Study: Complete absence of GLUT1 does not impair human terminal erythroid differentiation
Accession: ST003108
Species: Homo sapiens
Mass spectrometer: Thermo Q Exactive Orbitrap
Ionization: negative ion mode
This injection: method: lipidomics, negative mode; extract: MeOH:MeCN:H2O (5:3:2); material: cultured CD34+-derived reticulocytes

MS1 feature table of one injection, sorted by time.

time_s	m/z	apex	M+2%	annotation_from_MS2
174	918.608	2.4e5	-
175	824.509	2.5e5	-
176	826.525	4.2e5	-
177	309.280	3.5e5	-
177	483.312	2.6e5	-
177	366.220	2.6e5	-
178	876.598	3.4e6	16	C44H84NO10P [M+CH3COO]-
178	571.241	2.7e5	19
178	187.097	1.2e6	-
179	655.422	8.3e5	10
179	994.591	5.7e5	18
179	571.437	4.4e5	-
179	165.040	4.2e5	-
179	694.467	3.7e5	-
179	931.595	3.1e5	19
179	1091.578	2.3e5	29
179	633.438	6.6e5	10
179	397.332	5.9e5	-
180	874.583	8.0e5	-
180	297.280	5.9e5	-
180	832.572	2.4e6	-
180	841.504	2.4e5	-
181	817.504	3.7e5	-
181	705.520	3.0e5	-
181	830.556	1.1e6	-
181	793.503	2.3e5	-
182	854.499	2.6e5	-
183	830.499	1.8e6	-	C46H74NO10P [M-H]-
183	708.483	1.5e6	9
183	571.437	4.9e5	7
183	731.535	2.6e5	-
183	389.309	1.5e6	3
183	987.621	5.4e5	20
183	623.309	2.2e5	20
184	411.348	2.5e5	-
184	867.519	2.3e5	-
184	843.519	4.9e5	-
184	856.572	3.4e5	-
185	635.453	9.4e5	10
185	819.519	4.8e5	-
185	913.585	4.6e5	-
185	620.465	3.7e5	-
185	515.214	3.2e5	-
185	719.535	2.3e5	-
185	311.296	2.1e6	-
185	860.603	1.5e6	-	C46H87NO11P-
185	975.621	1.2e6	24
185	557.469	5.2e5	-
185	856.514	4.3e5	-
185	806.499	3.0e5	-
186	915.600	1.5e7	21
186	978.595	4.1e6	22
186	951.576	1.1e6	45
186	857.519	8.8e5	-
186	239.059	5.9e5	-
186	845.534	5.9e5	-
186	858.586	5.5e5	-
186	999.632	4.8e5	24
186	1075.582	4.2e5	31
186	165.040	4.1e5	-
186	754.504	3.3e5	24
187	782.499	1.2e6	-
187	832.514	1.1e6	-
187	795.519	3.9e5	-
187	337.311	2.2e5	-
188	869.534	3.5e5	-
188	862.612	3.4e5	-
188	461.364	2.4e5	-
188	858.528	1.7e6	-
188	883.535	5.4e5	-	C47H81O13P [M-H]-
188	769.503	3.2e5	-
189	808.514	5.1e6	-
189	425.364	4.3e5	-
189	821.534	4.0e5	-
189	745.503	2.7e5	-
189	363.327	2.5e5	-
189	733.551	8.6e6	11
189	564.344	1.9e6	7
189	771.519	6.1e5	-
189	659.512	5.6e5	-
189	736.525	5.5e5	-
189	871.550	4.2e5	-
189	782.534	2.7e5	-
189	815.554	2.2e5	-
190	796.515	1.1e6	-	C43H76NO10P [M-H]-
190	325.311	3.8e5	-
190	847.550	2.9e5	-
190	758.500	2.6e5	-
191	759.566	8.0e6	12
191	762.540	6.5e5	-
191	884.543	5.2e5	-
191	685.527	4.8e5	-
191	735.522	2.6e5	-
191	841.569	2.5e5	-
191	822.535	2.4e5	-
191	784.512	2.2e5	-
191	695.466	3.8e5	-
192	860.545	6.7e6	-	C48H80NO10P [M-H]-
192	834.529	6.2e6	-
192	223.028	1.8e6	-
192	239.059	1.0e6	-
192	445.369	6.7e5	-
192	446.376	5.9e5	-
192	313.079	4.2e5	-
192	407.295	3.1e5	-
192	224.027	2.4e5	-
192	439.379	2.2e5	-
193	810.529	9.8e7	14
193	885.550	1.4e7	-
193	747.566	4.2e6	11
193	747.519	1.4e6	-	PG 34:1, C40H77O10P [M-H]-
193	655.422	9.9e5	-
193	585.500	9.5e5	-
193	910.455	7.2e5	-
193	1223.761	5.7e5	-
193	971.625	5.6e5	-
193	911.565	5.5e5	-
193	873.565	4.5e5	32
193	823.550	3.7e5	-
193	673.526	2.3e5	-
194	409.311	1.1e7	5
194	832.511	2.0e6	-
194	773.534	1.2e6	-
194	824.545	1.2e6	-
194	786.531	1.0e6	-
194	734.477	9.7e5	-
194	927.471	6.9e5	-
194	912.573	6.0e5	-
194	926.470	5.5e5	-
194	797.534	5.0e5	-
194	134.893	4.0e5	-
194	895.506	2.6e5	-
194	848.486	2.4e5	-
195	339.327	2.7e6	-
195	1119.714	2.5e6	32
195	711.480	6.2e5	-
195	841.535	4.4e5	-
195	760.490	4.3e5	-
195	773.582	2.6e5	-
195	836.545	8.1e6	-	C46H79NO10P-
195	365.342	3.5e6	-
195	862.560	2.7e6	-
195	814.560	2.3e6	-
195	1182.710	5.2e5	31
195	850.561	2.3e5	-
196	761.581	7.1e7	12
196	687.543	4.2e6	-
196	888.574	3.4e6	-
196	887.562	2.6e6	-
196	788.546	7.7e5	-
196	799.549	5.4e5	-
197	838.560	6.3e6	-
197	786.508	5.7e6	-	PE 40:8, C45H74NO8P [M-H]-
197	764.554	4.7e6	10
197	736.493	4.1e6	-
197	737.537	1.8e6	-
197	914.590	9.0e5	-
197	913.581	8.6e5	-
197	313.078	6.3e5	-
197	938.546	3.3e5	-
197	297.047	2.9e5	-
197	453.395	2.3e5	-
198	864.576	8.2e6	-	C46H80NO8P [M+CH3COO]-
198	790.561	5.1e6	-
198	787.597	4.0e6	-
198	1254.767	3.5e6	36
198	915.598	3.0e6	22
198	1191.769	1.8e6	-
198	890.590	1.6e6	-
198	969.610	8.3e5	-
198	775.550	6.4e5	-	PG 36:1, C42H81O10P [M-H]-
198	1228.751	6.4e5	-
198	724.494	6.3e5	-
198	686.477	4.6e5	-
198	867.551	4.4e5	-
198	593.122	3.8e5	-
198	852.575	3.5e5	-
198	549.525	2.4e5	-
198	1207.766	2.4e5	28
198	533.352	2.2e5	-
199	840.576	9.3e7	22
199	816.576	4.2e7	-	PC 34:2, C42H80NO8P [M+CH3COO]-
199	762.508	1.4e7	-
199	843.550	2.5e6	-
199	1189.756	1.6e6	-
199	712.492	1.3e6	-
199	826.561	1.2e6	24
199	922.580	1.1e6	-
199	1252.751	7.5e5	-
199	775.597	7.3e5	-
199	802.561	5.5e5	-
199	353.342	4.3e5	-
199	794.533	3.1e5	-
201	738.508	8.6e7	-	PE 36:4, C41H74NO8P [M-H]-
201	866.591	9.9e6	-
201	788.523	6.2e6	-
201	287.995	6.7e5	-
201	820.552	5.9e5	-
202	764.523	3.2e7	-
202	714.508	3.9e6	-	PE 34:2, C39H74NO8P [M-H]-
202	854.591	2.9e6	17	PC 37:4, C45H82NO8P [M+CH3COO]-
202	746.513	2.5e6	-
202	824.581	1.7e6	-
202	892.607	1.3e6	-
202	815.542	9.6e5	-
202	165.040	9.3e5	-
202	830.592	9.0e5	-	C45H85NO10P-
202	149.008	4.0e5	-
202	924.592	4.0e5	-
202	547.422	3.9e5	-
203	790.538	5.4e6	-	PE 40:6, C45H78NO8P [M-H]-
203	1173.761	4.7e6	-
203	826.597	4.2e6	-
203	741.524	2.5e6	-
203	367.358	2.1e6	-
203	789.612	1.8e6	12
203	752.523	1.8e6	-	PE 37:4, C42H76NO8P [M-H]-
203	850.597	1.7e6	-	C48H85NO9P-
203	772.529	1.7e6	-	C45H76NO7P [M-H]-
203	796.548	6.7e5	-
203	805.578	6.2e5	-
203	918.620	4.8e5	-
203	876.612	4.1e5	-
203	582.510	3.6e5	-
203	829.574	3.0e5	-
204	818.592	6.4e7	14
204	868.607	2.4e7	27	PC 38:4, C46H84NO8P [M+CH3COO]-
204	1175.776	2.3e7	34
204	722.513	9.5e6	-
204	852.612	6.0e6	-
204	1238.772	4.1e6	35
204	821.566	2.1e6	14
204	724.526	1.6e6	-
204	1212.757	1.3e6	-
204	900.595	8.4e5	-
204	698.513	6.2e5	-
204	815.629	5.8e5	-
204	250.144	3.8e5	-
204	803.601	3.3e5	-
206	748.528	2.0e7	-
206	844.607	1.1e7	-
206	596.526	3.4e6	-
206	717.527	2.9e6	-
206	894.623	1.6e6	-
206	871.581	1.3e6	-
206	847.581	6.0e5	-
206	841.645	5.4e5	-
206	950.611	4.0e5	-
206	224.027	2.6e5	-
206	381.374	2.3e5	-
206	840.613	2.3e5	-
207	766.539	4.1e7	13
207	792.553	4.6e6	-
207	774.544	3.3e6	-
207	867.660	3.2e6	-
207	533.406	2.8e6	8
207	742.538	2.7e6	-
207	832.608	1.5e6	15
207	473.385	1.3e6	6
207	828.610	9.7e5	-
207	878.628	6.8e5	-
207	736.529	6.6e5	18
207	848.543	6.6e5	-
207	305.197	6.3e5	-
207	762.544	4.1e5	-
207	830.536	3.5e5	-
208	854.628	7.1e6	-
208	830.627	2.7e6	-
208	896.639	2.1e6	-
208	893.676	1.6e6	-
208	700.529	1.6e6	-
208	239.059	8.1e5	-
208	857.603	7.0e5	-
208	807.590	5.0e5	-
208	817.645	3.5e5	-
209	750.544	2.1e7	23	C43H78NO7P [M-H]-
209	846.624	8.3e6	16	PC 36:1, C44H86NO8P [M+CH3COO]-
209	776.560	6.3e6	-	C45H80NO7P [M-H]-
209	726.545	1.3e6	-
209	880.644	1.3e6	-
209	849.598	8.0e5	-
209	813.541	5.0e5	-
209	832.549	4.2e5	-
209	823.582	3.5e5	-
209	395.389	3.2e5	-
209	593.373	2.9e5	-
209	617.483	2.3e5	21
209	727.621	2.2e5	-
210	794.571	3.1e6	-
210	744.555	1.1e6	-
210	764.559	3.9e5	-
210	802.575	3.0e5	-
211	869.676	9.0e6	-
211	843.660	2.8e6	17
211	872.649	1.7e6	-
211	856.640	1.0e6	9
211	845.631	8.3e5	-
211	795.634	3.4e5	-
211	951.680	2.8e5	-
211	895.692	2.3e6	-
211	753.563	2.0e6	16
211	820.585	4.0e5	-
211	898.662	6.6e5	15
212	882.659	6.5e5	-
212	778.576	5.8e6	-
212	832.644	4.7e5	11
213	796.586	5.5e5	13
213	728.561	3.6e5	-
213	857.678	2.3e5	-
213	908.676	2.3e5	20
214	871.692	5.6e6	16
214	874.666	1.5e6	16
214	847.648	8.8e5	45
214	679.565	2.8e5	-
214	797.652	2.7e5	14
214	953.696	2.2e5	-
214	702.604	9.9e5	-
214	705.579	8.1e5	13
214	897.704	5.2e5	17
214	678.561	3.5e5	-
216	782.602	2.7e5	-
217	704.621	1.2e6	12
217	707.596	1.0e6	11
217	680.577	4.7e5	-
217	681.580	3.6e5	19
218	730.637	2.6e5	-
228	701.595	5.3e5	-
254	411.158	4.0e5	-
258	390.313	3.7e5	-
258	134.894	3.6e5	-
259	158.975	1.8e6	3
259	165.837	4.5e5	-
260	163.839	4.5e5	-
260	164.839	2.9e5	-
260	162.842	2.8e5	-
270	435.203	1.3e6	5
275	477.250	3.7e5	-
275	525.250	2.9e5	-
282	170.832	3.9e5	-
282	225.926	3.7e5	-
283	209.949	3.0e6	14
283	243.899	2.2e6	-
283	245.895	8.4e5	-
283	216.880	4.8e5	-
283	189.861	3.4e5	-
283	218.876	2.8e5	-
283	191.858	2.6e5	-
283	240.970	2.6e5	51
284	217.003	1.9e6	1
284	201.025	9.5e5	15
284	170.832	5.9e5	59
284	168.835	3.7e5	-
284	234.976	1.8e6	38
285	141.016	2.6e6	1
287	198.897	3.8e5	-
287	276.875	2.5e5	-
288	378.242	3.0e5	-
289	810.530	2.3e5	19
